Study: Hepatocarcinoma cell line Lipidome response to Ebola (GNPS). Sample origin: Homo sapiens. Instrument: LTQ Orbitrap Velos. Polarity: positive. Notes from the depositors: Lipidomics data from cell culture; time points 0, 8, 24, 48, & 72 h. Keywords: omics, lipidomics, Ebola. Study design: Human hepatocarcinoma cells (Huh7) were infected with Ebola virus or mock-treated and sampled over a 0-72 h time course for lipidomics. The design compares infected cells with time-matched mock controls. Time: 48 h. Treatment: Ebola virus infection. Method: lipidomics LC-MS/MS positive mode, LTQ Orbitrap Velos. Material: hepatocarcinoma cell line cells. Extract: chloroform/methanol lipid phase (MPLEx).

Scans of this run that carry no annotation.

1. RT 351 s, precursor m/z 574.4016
m_z: 123.1226 RelativeIntensity: 8
m_z: 165.1669 RelativeIntensity: 8
m_z: 179.1614 RelativeIntensity: 8
m_z: 311.1355 RelativeIntensity: 9
m_z: 383.3098 RelativeIntensity: 10
m_z: 389.2929 RelativeIntensity: 8
m_z: 401.2283 RelativeIntensity: 18
m_z: 443.3127 RelativeIntensity: 10
m_z: 444.3444 RelativeIntensity: 20
m_z: 479.3756 RelativeIntensity: 8
m_z: 485.2822 RelativeIntensity: 7
m_z: 487.3565 RelativeIntensity: 14
m_z: 497.3555 RelativeIntensity: 11
m_z: 499.4492 RelativeIntensity: 8
m_z: 514.3090 RelativeIntensity: 10
m_z: 516.4171 RelativeIntensity: 8
m_z: 521.3951 RelativeIntensity: 13
m_z: 523.2328 RelativeIntensity: 9
m_z: 539.2540 RelativeIntensity: 77
m_z: 555.5740 RelativeIntensity: 14
m_z: 556.5759 RelativeIntensity: 70
m_z: 557.3691 RelativeIntensity: 100

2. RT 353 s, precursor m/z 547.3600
m_z: 311.2704 RelativeIntensity: 10
m_z: 319.2329 RelativeIntensity: 9
m_z: 405.3537 RelativeIntensity: 7
m_z: 417.3389 RelativeIntensity: 10
m_z: 435.3351 RelativeIntensity: 6
m_z: 459.3818 RelativeIntensity: 16
m_z: 473.4049 RelativeIntensity: 9
m_z: 474.7829 RelativeIntensity: 9
m_z: 475.5204 RelativeIntensity: 9
m_z: 485.4818 RelativeIntensity: 8
m_z: 487.3234 RelativeIntensity: 36
m_z: 488.3562 RelativeIntensity: 12
m_z: 489.4482 RelativeIntensity: 12
m_z: 511.5286 RelativeIntensity: 7
m_z: 512.3895 RelativeIntensity: 6
m_z: 513.5612 RelativeIntensity: 6
m_z: 528.8135 RelativeIntensity: 31
m_z: 529.5010 RelativeIntensity: 100
m_z: 530.4946 RelativeIntensity: 41
m_z: 538.2445 RelativeIntensity: 58
m_z: 539.0579 RelativeIntensity: 18
m_z: 547.3643 RelativeIntensity: 33

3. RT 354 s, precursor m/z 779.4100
m_z: 185.1196 RelativeIntensity: 19
m_z: 187.1215 RelativeIntensity: 15
m_z: 199.1096 RelativeIntensity: 4
m_z: 256.1976 RelativeIntensity: 2
m_z: 331.1897 RelativeIntensity: 100
m_z: 573.2643 RelativeIntensity: 11
m_z: 647.3426 RelativeIntensity: 7
m_z: 649.4351 RelativeIntensity: 1
m_z: 747.4394 RelativeIntensity: 3
m_z: 761.5440 RelativeIntensity: 1

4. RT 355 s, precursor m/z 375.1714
m_z: 263.0472 RelativeIntensity: 46
m_z: 319.1098 RelativeIntensity: 100
m_z: 375.1728 RelativeIntensity: 60

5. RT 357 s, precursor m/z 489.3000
m_z: 284.3492 RelativeIntensity: 4
m_z: 375.1719 RelativeIntensity: 12
m_z: 376.1768 RelativeIntensity: 59
m_z: 377.1789 RelativeIntensity: 100
m_z: 384.3978 RelativeIntensity: 4
m_z: 392.8879 RelativeIntensity: 4
m_z: 432.2390 RelativeIntensity: 12
m_z: 433.2406 RelativeIntensity: 37

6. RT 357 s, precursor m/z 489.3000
m_z: 375.2512 RelativeIntensity: 1
m_z: 376.2167 RelativeIntensity: 10
m_z: 377.1795 RelativeIntensity: 11
m_z: 432.3204 RelativeIntensity: 38
m_z: 433.2997 RelativeIntensity: 100
m_z: 471.3947 RelativeIntensity: 4

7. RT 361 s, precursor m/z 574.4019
m_z: 123.0702 RelativeIntensity: 11
m_z: 179.1265 RelativeIntensity: 7
m_z: 215.1636 RelativeIntensity: 9
m_z: 225.1335 RelativeIntensity: 8
m_z: 255.2261 RelativeIntensity: 8
m_z: 267.2029 RelativeIntensity: 8
m_z: 297.2182 RelativeIntensity: 7
m_z: 401.3568 RelativeIntensity: 8
m_z: 443.2844 RelativeIntensity: 8
m_z: 444.3348 RelativeIntensity: 18
m_z: 487.4981 RelativeIntensity: 18
m_z: 488.3134 RelativeIntensity: 19
m_z: 497.5219 RelativeIntensity: 14
m_z: 499.4632 RelativeIntensity: 12
m_z: 511.2343 RelativeIntensity: 11
m_z: 514.2440 RelativeIntensity: 8
m_z: 515.3962 RelativeIntensity: 21
m_z: 521.3918 RelativeIntensity: 16
m_z: 539.2909 RelativeIntensity: 52
m_z: 555.6060 RelativeIntensity: 31
m_z: 556.4430 RelativeIntensity: 47
m_z: 557.4374 RelativeIntensity: 100

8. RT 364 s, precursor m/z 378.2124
m_z: 97.1081 RelativeIntensity: 35
m_z: 99.1325 RelativeIntensity: 48
m_z: 101.1255 RelativeIntensity: 30
m_z: 109.1378 RelativeIntensity: 12
m_z: 113.0437 RelativeIntensity: 34
m_z: 115.1065 RelativeIntensity: 37
m_z: 123.1120 RelativeIntensity: 29
m_z: 137.1186 RelativeIntensity: 26
m_z: 141.0981 RelativeIntensity: 27
m_z: 142.1105 RelativeIntensity: 12
m_z: 157.1080 RelativeIntensity: 30
m_z: 248.1618 RelativeIntensity: 30
m_z: 318.2468 RelativeIntensity: 14
m_z: 320.2078 RelativeIntensity: 17
m_z: 321.1774 RelativeIntensity: 90
m_z: 322.1472 RelativeIntensity: 100
m_z: 327.1977 RelativeIntensity: 12
m_z: 342.2685 RelativeIntensity: 14
m_z: 343.2558 RelativeIntensity: 11
m_z: 359.3472 RelativeIntensity: 47
m_z: 360.3022 RelativeIntensity: 60
m_z: 361.2444 RelativeIntensity: 49

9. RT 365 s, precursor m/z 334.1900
m_z: 101.0467 RelativeIntensity: 49
m_z: 109.1262 RelativeIntensity: 24
m_z: 113.0579 RelativeIntensity: 35
m_z: 130.9080 RelativeIntensity: 11
m_z: 139.0339 RelativeIntensity: 12
m_z: 141.1814 RelativeIntensity: 10
m_z: 149.1854 RelativeIntensity: 14
m_z: 153.1931 RelativeIntensity: 12
m_z: 157.1117 RelativeIntensity: 28
m_z: 164.2113 RelativeIntensity: 10
m_z: 167.1257 RelativeIntensity: 22
m_z: 169.0311 RelativeIntensity: 48
m_z: 171.1546 RelativeIntensity: 40
m_z: 180.1989 RelativeIntensity: 16
m_z: 204.0393 RelativeIntensity: 11
m_z: 229.2696 RelativeIntensity: 11
m_z: 241.2421 RelativeIntensity: 13
m_z: 270.9485 RelativeIntensity: 21
m_z: 274.1904 RelativeIntensity: 13
m_z: 299.2041 RelativeIntensity: 22
m_z: 316.3102 RelativeIntensity: 96
m_z: 317.2482 RelativeIntensity: 100

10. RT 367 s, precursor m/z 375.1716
m_z: 263.0473 RelativeIntensity: 71
m_z: 319.1100 RelativeIntensity: 100
m_z: 375.1730 RelativeIntensity: 40

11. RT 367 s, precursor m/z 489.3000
m_z: 375.2619 RelativeIntensity: 2
m_z: 376.2506 RelativeIntensity: 7
m_z: 377.2437 RelativeIntensity: 11
m_z: 431.3676 RelativeIntensity: 3
m_z: 432.3456 RelativeIntensity: 30
m_z: 433.3069 RelativeIntensity: 100
m_z: 434.1947 RelativeIntensity: 1
m_z: 471.4140 RelativeIntensity: 1

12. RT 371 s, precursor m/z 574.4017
m_z: 274.9389 RelativeIntensity: 7
m_z: 281.1990 RelativeIntensity: 7
m_z: 286.2586 RelativeIntensity: 10
m_z: 326.2931 RelativeIntensity: 17
m_z: 356.9988 RelativeIntensity: 8
m_z: 369.3277 RelativeIntensity: 12
m_z: 371.3832 RelativeIntensity: 6
m_z: 413.3991 RelativeIntensity: 6
m_z: 431.4870 RelativeIntensity: 17
m_z: 444.4219 RelativeIntensity: 10
m_z: 449.3340 RelativeIntensity: 15
m_z: 487.4106 RelativeIntensity: 42
m_z: 488.4128 RelativeIntensity: 20
m_z: 503.1754 RelativeIntensity: 23
m_z: 511.2290 RelativeIntensity: 22
m_z: 521.3796 RelativeIntensity: 14
m_z: 538.4138 RelativeIntensity: 8
m_z: 539.4562 RelativeIntensity: 70
m_z: 555.4561 RelativeIntensity: 6
m_z: 556.5306 RelativeIntensity: 29
m_z: 557.4244 RelativeIntensity: 100
m_z: 559.0774 RelativeIntensity: 7

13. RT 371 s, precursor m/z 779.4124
m_z: 185.0983 RelativeIntensity: 19
m_z: 187.1146 RelativeIntensity: 16
m_z: 199.1034 RelativeIntensity: 4
m_z: 256.1419 RelativeIntensity: 2
m_z: 331.1870 RelativeIntensity: 100
m_z: 331.8300 RelativeIntensity: 3
m_z: 573.3368 RelativeIntensity: 1
m_z: 593.2877 RelativeIntensity: 2
m_z: 647.3871 RelativeIntensity: 8
m_z: 747.4279 RelativeIntensity: 3

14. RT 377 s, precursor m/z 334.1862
m_z: 97.1205 RelativeIntensity: 50
m_z: 99.1273 RelativeIntensity: 10
m_z: 109.0664 RelativeIntensity: 16
m_z: 111.0842 RelativeIntensity: 9
m_z: 113.1113 RelativeIntensity: 17
m_z: 115.1334 RelativeIntensity: 21
m_z: 123.1379 RelativeIntensity: 13
m_z: 124.9676 RelativeIntensity: 8
m_z: 141.1291 RelativeIntensity: 10
m_z: 149.1688 RelativeIntensity: 23
m_z: 151.1239 RelativeIntensity: 8
m_z: 157.1359 RelativeIntensity: 32
m_z: 167.1293 RelativeIntensity: 10
m_z: 169.1712 RelativeIntensity: 19
m_z: 171.1660 RelativeIntensity: 33
m_z: 204.1894 RelativeIntensity: 15
m_z: 274.1980 RelativeIntensity: 13
m_z: 298.3048 RelativeIntensity: 13
m_z: 299.2138 RelativeIntensity: 27
m_z: 306.2822 RelativeIntensity: 14
m_z: 316.3798 RelativeIntensity: 100
m_z: 317.2730 RelativeIntensity: 78

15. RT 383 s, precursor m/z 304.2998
m_z: 91.0271 RelativeIntensity: 15
m_z: 95.0724 RelativeIntensity: 3
m_z: 99.0839 RelativeIntensity: 4
m_z: 109.1256 RelativeIntensity: 2
m_z: 113.0649 RelativeIntensity: 2
m_z: 125.1560 RelativeIntensity: 1
m_z: 136.9138 RelativeIntensity: 3
m_z: 153.1127 RelativeIntensity: 2
m_z: 169.1328 RelativeIntensity: 2
m_z: 175.2047 RelativeIntensity: 2
m_z: 176.0925 RelativeIntensity: 3
m_z: 212.2291 RelativeIntensity: 100
m_z: 213.0705 RelativeIntensity: 2
m_z: 215.1216 RelativeIntensity: 2
m_z: 227.1618 RelativeIntensity: 5
m_z: 240.0906 RelativeIntensity: 2
m_z: 246.1638 RelativeIntensity: 1
m_z: 258.1781 RelativeIntensity: 1
m_z: 260.1657 RelativeIntensity: 2
m_z: 269.1554 RelativeIntensity: 7
m_z: 286.2835 RelativeIntensity: 10
m_z: 287.1512 RelativeIntensity: 41

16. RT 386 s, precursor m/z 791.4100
m_z: 197.1212 RelativeIntensity: 2
m_z: 199.1582 RelativeIntensity: 33
m_z: 201.1513 RelativeIntensity: 19
m_z: 268.2433 RelativeIntensity: 2
m_z: 343.2350 RelativeIntensity: 100
m_z: 343.8542 RelativeIntensity: 3
m_z: 570.4005 RelativeIntensity: 1
m_z: 574.4117 RelativeIntensity: 5
m_z: 585.3049 RelativeIntensity: 8
m_z: 641.4214 RelativeIntensity: 1
m_z: 645.4294 RelativeIntensity: 22
m_z: 647.4018 RelativeIntensity: 6
m_z: 661.4510 RelativeIntensity: 1
m_z: 690.3535 RelativeIntensity: 2
m_z: 716.4719 RelativeIntensity: 75
m_z: 759.4547 RelativeIntensity: 4
m_z: 773.7018 RelativeIntensity: 1

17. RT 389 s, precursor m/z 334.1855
m_z: 97.0513 RelativeIntensity: 37
m_z: 99.1100 RelativeIntensity: 16
m_z: 101.0523 RelativeIntensity: 46
m_z: 109.1235 RelativeIntensity: 14
m_z: 111.0545 RelativeIntensity: 12
m_z: 115.1319 RelativeIntensity: 24
m_z: 123.1245 RelativeIntensity: 25
m_z: 125.1501 RelativeIntensity: 16
m_z: 141.1149 RelativeIntensity: 12
m_z: 149.1336 RelativeIntensity: 22
m_z: 157.0398 RelativeIntensity: 24
m_z: 167.1830 RelativeIntensity: 15
m_z: 169.1281 RelativeIntensity: 32
m_z: 213.2013 RelativeIntensity: 10
m_z: 257.1840 RelativeIntensity: 12
m_z: 271.1492 RelativeIntensity: 14
m_z: 276.1601 RelativeIntensity: 11
m_z: 298.2919 RelativeIntensity: 15
m_z: 299.1951 RelativeIntensity: 21
m_z: 315.2977 RelativeIntensity: 10
m_z: 316.2480 RelativeIntensity: 94
m_z: 317.2521 RelativeIntensity: 100

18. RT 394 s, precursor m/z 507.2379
m_z: 97.0647 RelativeIntensity: 40
m_z: 99.0439 RelativeIntensity: 100
m_z: 123.0807 RelativeIntensity: 64
m_z: 123.1158 RelativeIntensity: 43
m_z: 128.8420 RelativeIntensity: 42
m_z: 133.0856 RelativeIntensity: 46
m_z: 146.9810 RelativeIntensity: 43
m_z: 160.9029 RelativeIntensity: 41
m_z: 180.8815 RelativeIntensity: 37
m_z: 205.8174 RelativeIntensity: 49
m_z: 307.1528 RelativeIntensity: 41
m_z: 393.1906 RelativeIntensity: 42
m_z: 432.1585 RelativeIntensity: 38
m_z: 500.9420 RelativeIntensity: 37

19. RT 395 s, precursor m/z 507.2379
m_z: 123.0677 RelativeIntensity: 6
m_z: 321.0015 RelativeIntensity: 7
m_z: 363.2708 RelativeIntensity: 7
m_z: 377.2015 RelativeIntensity: 11
m_z: 383.1205 RelativeIntensity: 5
m_z: 393.2834 RelativeIntensity: 10
m_z: 403.3719 RelativeIntensity: 6
m_z: 405.2954 RelativeIntensity: 9
m_z: 407.3261 RelativeIntensity: 8
m_z: 419.3497 RelativeIntensity: 21
m_z: 445.3669 RelativeIntensity: 9
m_z: 447.2990 RelativeIntensity: 31
m_z: 449.2633 RelativeIntensity: 11
m_z: 451.2311 RelativeIntensity: 5
m_z: 461.4099 RelativeIntensity: 10
m_z: 463.3772 RelativeIntensity: 8
m_z: 471.4951 RelativeIntensity: 18
m_z: 472.3504 RelativeIntensity: 5
m_z: 488.4664 RelativeIntensity: 23
m_z: 489.3943 RelativeIntensity: 100
m_z: 490.2669 RelativeIntensity: 12
m_z: 498.9022 RelativeIntensity: 23

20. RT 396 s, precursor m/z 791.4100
m_z: 197.1313 RelativeIntensity: 2
m_z: 199.1475 RelativeIntensity: 36
m_z: 201.1632 RelativeIntensity: 17
m_z: 268.2876 RelativeIntensity: 1
m_z: 343.2540 RelativeIntensity: 100
m_z: 570.3420 RelativeIntensity: 2
m_z: 574.3480 RelativeIntensity: 4
m_z: 585.3365 RelativeIntensity: 1
m_z: 641.3792 RelativeIntensity: 2
m_z: 645.3940 RelativeIntensity: 21
m_z: 647.3711 RelativeIntensity: 6
m_z: 690.4578 RelativeIntensity: 3
m_z: 716.4574 RelativeIntensity: 88
m_z: 759.4219 RelativeIntensity: 2

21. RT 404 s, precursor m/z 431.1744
m_z: 121.0861 RelativeIntensity: 2
m_z: 159.0664 RelativeIntensity: 4
m_z: 185.2369 RelativeIntensity: 1
m_z: 213.2347 RelativeIntensity: 3
m_z: 215.1382 RelativeIntensity: 14
m_z: 223.0865 RelativeIntensity: 3
m_z: 241.2137 RelativeIntensity: 14
m_z: 243.1607 RelativeIntensity: 6
m_z: 255.1983 RelativeIntensity: 1
m_z: 271.2296 RelativeIntensity: 36
m_z: 279.0865 RelativeIntensity: 16
m_z: 311.3515 RelativeIntensity: 1
m_z: 319.0776 RelativeIntensity: 16
m_z: 335.1895 RelativeIntensity: 93
m_z: 353.1888 RelativeIntensity: 8
m_z: 373.2652 RelativeIntensity: 2
m_z: 375.1391 RelativeIntensity: 100
m_z: 395.4427 RelativeIntensity: 1
m_z: 412.4227 RelativeIntensity: 1
m_z: 413.3671 RelativeIntensity: 8
m_z: 414.2439 RelativeIntensity: 3

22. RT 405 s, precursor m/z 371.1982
m_z: 101.0624 RelativeIntensity: 8
m_z: 151.1237 RelativeIntensity: 2
m_z: 158.9974 RelativeIntensity: 46
m_z: 165.1488 RelativeIntensity: 10
m_z: 169.2007 RelativeIntensity: 2
m_z: 177.1795 RelativeIntensity: 3
m_z: 211.0511 RelativeIntensity: 9
m_z: 215.0781 RelativeIntensity: 100
m_z: 255.2757 RelativeIntensity: 3
m_z: 268.3205 RelativeIntensity: 8
m_z: 283.0863 RelativeIntensity: 5
m_z: 293.2194 RelativeIntensity: 2
m_z: 297.1646 RelativeIntensity: 4
m_z: 311.2638 RelativeIntensity: 6
m_z: 313.2570 RelativeIntensity: 3
m_z: 315.2464 RelativeIntensity: 8
m_z: 325.3012 RelativeIntensity: 3
m_z: 327.1830 RelativeIntensity: 3
m_z: 329.3469 RelativeIntensity: 2
m_z: 335.2949 RelativeIntensity: 3
m_z: 353.2856 RelativeIntensity: 22
m_z: 354.3226 RelativeIntensity: 6

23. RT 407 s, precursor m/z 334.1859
m_z: 97.0487 RelativeIntensity: 38
m_z: 101.1366 RelativeIntensity: 31
m_z: 109.1086 RelativeIntensity: 25
m_z: 111.1436 RelativeIntensity: 11
m_z: 113.0649 RelativeIntensity: 30
m_z: 115.1377 RelativeIntensity: 28
m_z: 119.1272 RelativeIntensity: 9
m_z: 123.0074 RelativeIntensity: 24
m_z: 136.0822 RelativeIntensity: 14
m_z: 137.0050 RelativeIntensity: 13
m_z: 141.1701 RelativeIntensity: 13
m_z: 149.1784 RelativeIntensity: 12
m_z: 157.1204 RelativeIntensity: 19
m_z: 165.1872 RelativeIntensity: 9
m_z: 167.1610 RelativeIntensity: 25
m_z: 169.1893 RelativeIntensity: 32
m_z: 171.1417 RelativeIntensity: 32
m_z: 204.1649 RelativeIntensity: 13
m_z: 274.1814 RelativeIntensity: 17
m_z: 299.1595 RelativeIntensity: 15
m_z: 316.2715 RelativeIntensity: 100
m_z: 317.2423 RelativeIntensity: 98

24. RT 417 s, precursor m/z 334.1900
m_z: 119.0857 RelativeIntensity: 100
m_z: 120.0890 RelativeIntensity: 68
m_z: 121.0921 RelativeIntensity: 4
m_z: 212.2377 RelativeIntensity: 27
m_z: 213.2411 RelativeIntensity: 42
m_z: 214.2433 RelativeIntensity: 4
m_z: 215.2558 RelativeIntensity: 2
m_z: 334.1929 RelativeIntensity: 1

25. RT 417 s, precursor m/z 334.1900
m_z: 99.1305 RelativeIntensity: 2
m_z: 113.1479 RelativeIntensity: 3
m_z: 117.1405 RelativeIntensity: 7
m_z: 119.0815 RelativeIntensity: 92
m_z: 120.0622 RelativeIntensity: 64
m_z: 121.0489 RelativeIntensity: 5
m_z: 123.1210 RelativeIntensity: 3
m_z: 137.1740 RelativeIntensity: 3
m_z: 157.1704 RelativeIntensity: 2
m_z: 164.1288 RelativeIntensity: 2
m_z: 169.0481 RelativeIntensity: 2
m_z: 171.1403 RelativeIntensity: 3
m_z: 187.2324 RelativeIntensity: 2
m_z: 212.2324 RelativeIntensity: 100
m_z: 248.2578 RelativeIntensity: 3
m_z: 256.1983 RelativeIntensity: 2
m_z: 271.2926 RelativeIntensity: 4
m_z: 274.2999 RelativeIntensity: 6
m_z: 282.6987 RelativeIntensity: 2
m_z: 302.3329 RelativeIntensity: 2
m_z: 316.3165 RelativeIntensity: 21
m_z: 317.1676 RelativeIntensity: 21

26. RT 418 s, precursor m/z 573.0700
m_z: 184.0909 RelativeIntensity: 8
m_z: 229.2270 RelativeIntensity: 6
m_z: 283.3225 RelativeIntensity: 10
m_z: 311.1810 RelativeIntensity: 5
m_z: 327.2080 RelativeIntensity: 16
m_z: 383.3906 RelativeIntensity: 9
m_z: 387.2307 RelativeIntensity: 9
m_z: 399.4510 RelativeIntensity: 5
m_z: 443.3880 RelativeIntensity: 15
m_z: 485.3691 RelativeIntensity: 10
m_z: 499.4929 RelativeIntensity: 6
m_z: 513.3198 RelativeIntensity: 12
m_z: 514.4473 RelativeIntensity: 6
m_z: 515.4561 RelativeIntensity: 6
m_z: 517.1207 RelativeIntensity: 23
m_z: 529.4366 RelativeIntensity: 7
m_z: 537.4249 RelativeIntensity: 18
m_z: 538.5262 RelativeIntensity: 6
m_z: 554.5255 RelativeIntensity: 30
m_z: 555.4543 RelativeIntensity: 100
m_z: 556.4449 RelativeIntensity: 15
m_z: 564.1411 RelativeIntensity: 8

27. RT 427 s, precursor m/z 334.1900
m_z: 91.0947 RelativeIntensity: 14
m_z: 97.0752 RelativeIntensity: 20
m_z: 99.1134 RelativeIntensity: 14
m_z: 109.1465 RelativeIntensity: 15
m_z: 113.1456 RelativeIntensity: 27
m_z: 120.1497 RelativeIntensity: 13
m_z: 127.1319 RelativeIntensity: 13
m_z: 136.1439 RelativeIntensity: 65
m_z: 149.1412 RelativeIntensity: 24
m_z: 157.1134 RelativeIntensity: 29
m_z: 167.2042 RelativeIntensity: 14
m_z: 169.1945 RelativeIntensity: 34
m_z: 171.1485 RelativeIntensity: 33
m_z: 187.2067 RelativeIntensity: 11
m_z: 204.1987 RelativeIntensity: 20
m_z: 210.2306 RelativeIntensity: 11
m_z: 257.2997 RelativeIntensity: 13
m_z: 274.2480 RelativeIntensity: 13
m_z: 299.2172 RelativeIntensity: 33
m_z: 315.7043 RelativeIntensity: 16
m_z: 316.3473 RelativeIntensity: 73
m_z: 317.2028 RelativeIntensity: 100

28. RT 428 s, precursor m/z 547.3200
m_z: 95.0855 RelativeIntensity: 2
m_z: 97.0645 RelativeIntensity: 2
m_z: 99.0437 RelativeIntensity: 1
m_z: 109.1009 RelativeIntensity: 2
m_z: 113.0597 RelativeIntensity: 1
m_z: 121.1019 RelativeIntensity: 2
m_z: 123.0417 RelativeIntensity: 2
m_z: 123.0805 RelativeIntensity: 3
m_z: 123.1169 RelativeIntensity: 2
m_z: 133.0862 RelativeIntensity: 3
m_z: 165.0916 RelativeIntensity: 1
m_z: 184.0737 RelativeIntensity: 100
m_z: 185.0773 RelativeIntensity: 19
m_z: 197.0791 RelativeIntensity: 1
m_z: 255.1219 RelativeIntensity: 1
m_z: 279.0533 RelativeIntensity: 2
m_z: 291.2326 RelativeIntensity: 1
m_z: 292.2362 RelativeIntensity: 1
m_z: 459.3829 RelativeIntensity: 2
m_z: 485.4376 RelativeIntensity: 2
m_z: 529.3440 RelativeIntensity: 3
m_z: 530.3727 RelativeIntensity: 1

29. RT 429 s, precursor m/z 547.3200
m_z: 123.0582 RelativeIntensity: 2
m_z: 184.0670 RelativeIntensity: 66
m_z: 185.1082 RelativeIntensity: 6
m_z: 227.2091 RelativeIntensity: 2
m_z: 359.0866 RelativeIntensity: 2
m_z: 377.2835 RelativeIntensity: 2
m_z: 403.2034 RelativeIntensity: 3
m_z: 417.2749 RelativeIntensity: 7
m_z: 433.3373 RelativeIntensity: 3
m_z: 443.3134 RelativeIntensity: 2
m_z: 459.3825 RelativeIntensity: 8
m_z: 473.3080 RelativeIntensity: 2
m_z: 485.5069 RelativeIntensity: 5
m_z: 487.1954 RelativeIntensity: 11
m_z: 489.2739 RelativeIntensity: 5
m_z: 501.4182 RelativeIntensity: 5
m_z: 503.3608 RelativeIntensity: 4
m_z: 511.4166 RelativeIntensity: 5
m_z: 512.2047 RelativeIntensity: 3
m_z: 528.4513 RelativeIntensity: 43
m_z: 529.3947 RelativeIntensity: 100
m_z: 530.4011 RelativeIntensity: 31

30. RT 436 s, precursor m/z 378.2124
m_z: 95.0778 RelativeIntensity: 18
m_z: 97.0070 RelativeIntensity: 35
m_z: 98.9748 RelativeIntensity: 46
m_z: 111.0660 RelativeIntensity: 22
m_z: 113.0778 RelativeIntensity: 23
m_z: 115.0928 RelativeIntensity: 48
m_z: 123.0673 RelativeIntensity: 28
m_z: 131.1030 RelativeIntensity: 9
m_z: 141.0596 RelativeIntensity: 30
m_z: 153.1605 RelativeIntensity: 8
m_z: 156.9793 RelativeIntensity: 20
m_z: 159.1137 RelativeIntensity: 11
m_z: 231.0036 RelativeIntensity: 8
m_z: 248.1611 RelativeIntensity: 43
m_z: 290.3256 RelativeIntensity: 11
m_z: 318.1724 RelativeIntensity: 19
m_z: 320.3069 RelativeIntensity: 12
m_z: 342.1064 RelativeIntensity: 10
m_z: 343.2191 RelativeIntensity: 13
m_z: 359.3672 RelativeIntensity: 36
m_z: 360.2101 RelativeIntensity: 100
m_z: 361.2395 RelativeIntensity: 42
